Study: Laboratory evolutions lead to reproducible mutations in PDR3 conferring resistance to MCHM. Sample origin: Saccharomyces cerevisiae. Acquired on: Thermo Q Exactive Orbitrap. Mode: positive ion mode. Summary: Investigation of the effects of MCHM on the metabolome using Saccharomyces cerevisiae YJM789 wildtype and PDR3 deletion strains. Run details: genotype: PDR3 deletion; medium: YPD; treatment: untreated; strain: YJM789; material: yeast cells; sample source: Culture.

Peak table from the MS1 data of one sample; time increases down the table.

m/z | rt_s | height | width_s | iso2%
350.120 | 133 | 9.1e4 | 5 | -
88.510 | 133 | 9.0e4 | 7 | -
258.156 | 134 | 1.8e6 | 6 | -
173.056 | 134 | 1.6e6 | 4 | -
299.082 | 134 | 1.4e6 | 4 | -
504.262 | 134 | 1.2e6 | 3 | -
519.205 | 134 | 1.1e6 | 4 | -
535.237 | 134 | 9.2e5 | 3 | -
473.236 | 134 | 8.8e5 | 3 | -
378.182 | 134 | 8.5e5 | 3 | -
713.347 | 134 | 7.2e5 | 3 | -
336.140 | 134 | 6.2e5 | 3 | -
456.209 | 134 | 5.7e5 | 3 | -
501.230 | 134 | 3.8e5 | 3 | -
374.167 | 134 | 3.4e5 | 3 | -
639.311 | 134 | 2.9e5 | 3 | -
357.177 | 134 | 1.8e5 | 3 | -
515.252 | 134 | 1.5e5 | 3 | -
136.076 | 134 | 1.1e5 | 14 | -
131.035 | 134 | 9.6e4 | 6 | -
212.150 | 134 | 9.3e4 | 8 | -
189.087 | 135 | 1.5e6 | 4 | -
578.261 | 135 | 1.1e6 | 4 | -
332.157 | 135 | 1.0e6 | 3 | -
83.058 | 135 | 9.0e5 | 13 | -
339.128 | 135 | 5.4e5 | 3 | -
594.289 | 135 | 5.0e5 | 4 | -
335.064 | 135 | 4.8e5 | 11 | -
618.274 | 135 | 4.3e5 | 3 | -
210.124 | 135 | 2.9e5 | 3 | -
485.359 | 135 | 1.9e5 | 6 | -
612.300 | 135 | 1.7e5 | 4 | -
63.045 | 135 | 1.4e5 | 33 | -
122.082 | 135 | 7.6e4 | 6 | -
558.253 | 135 | 2.0e6 | 3 | -
542.258 | 135 | 1.5e6 | 4 | -
367.136 | 135 | 1.2e6 | 4 | -
492.194 | 135 | 7.6e5 | 3 | -
305.146 | 135 | 6.2e5 | 4 | -
608.779 | 135 | 5.4e5 | 3 | -
272.124 | 135 | 4.4e5 | 4 | -
697.315 | 135 | 4.2e5 | 3 | -
331.162 | 135 | 4.0e5 | 4 | -
345.221 | 135 | 4.0e5 | 3 | -
260.125 | 135 | 3.5e5 | 3 | -
490.215 | 135 | 2.3e5 | 3 | -
454.278 | 135 | 2.3e5 | 6 | -
296.161 | 135 | 2.2e5 | 3 | -
309.130 | 135 | 1.8e5 | 5 | -
129.582 | 135 | 1.7e5 | 5 | -
227.643 | 135 | 1.4e5 | 5 | -
255.145 | 135 | 1.2e5 | 6 | -
59.061 | 135 | 9.6e4 | 8 | -
261.120 | 136 | 1.8e6 | 3 | -
388.183 | 136 | 1.7e6 | 4 | -
402.199 | 136 | 1.7e6 | 3 | -
532.773 | 136 | 1.1e6 | 3 | -
278.099 | 136 | 9.1e5 | 4 | -
83.064 | 136 | 8.7e5 | 10 | -
503.210 | 136 | 4.2e5 | 5 | -
486.727 | 136 | 4.2e5 | 3 | -
600.262 | 136 | 4.0e5 | 4 | -
458.188 | 136 | 3.9e5 | 3 | -
349.136 | 136 | 3.5e5 | 6 | -
459.220 | 136 | 3.2e5 | 3 | -
415.194 | 136 | 3.1e5 | 4 | -
434.152 | 136 | 2.8e5 | 6 | -
410.165 | 136 | 1.9e5 | 3 | -
259.140 | 136 | 1.6e5 | 5 | -
635.279 | 136 | 1.6e5 | 3 | -
329.219 | 136 | 1.5e5 | 4 | -
364.065 | 136 | 1.3e5 | 19 | -
522.203 | 136 | 1.0e5 | 5 | -
199.133 | 136 | 9.0e4 | 9 | -
101.060 | 136 | 6.5e4 | 6 | -
521.221 | 137 | 8.8e5 | 3 | -
599.279 | 137 | 7.2e5 | 3 | -
348.071 | 137 | 6.6e5 | 18 | -
277.140 | 137 | 6.1e5 | 6 | -
268.103 | 137 | 6.0e5 | 4 | -
329.194 | 137 | 5.9e5 | 4 | -
259.129 | 137 | 5.7e5 | 6 | -
588.805 | 137 | 4.9e5 | 3 | -
596.230 | 137 | 3.0e5 | 2 | -
559.287 | 137 | 2.9e5 | 3 | -
671.300 | 137 | 2.7e5 | 3 | -
70.066 | 137 | 2.3e5 | 9 | -
173.021 | 137 | 1.3e5 | 24 | -
259.154 | 137 | 7.5e4 | 6 | -
220.093 | 138 | 2.2e6 | 3 | -
669.321 | 138 | 1.0e6 | 4 | -
303.130 | 138 | 8.7e5 | 3 | -
575.287 | 138 | 8.6e5 | 3 | -
445.205 | 138 | 7.2e5 | 4 | -
454.728 | 138 | 6.3e5 | 3 | -
515.222 | 138 | 6.1e5 | 3 | -
291.130 | 138 | 3.6e5 | 10 | -
251.626 | 138 | 3.5e5 | 5 | -
691.303 | 138 | 3.4e5 | 3 | -
523.215 | 138 | 3.3e5 | 3 | -
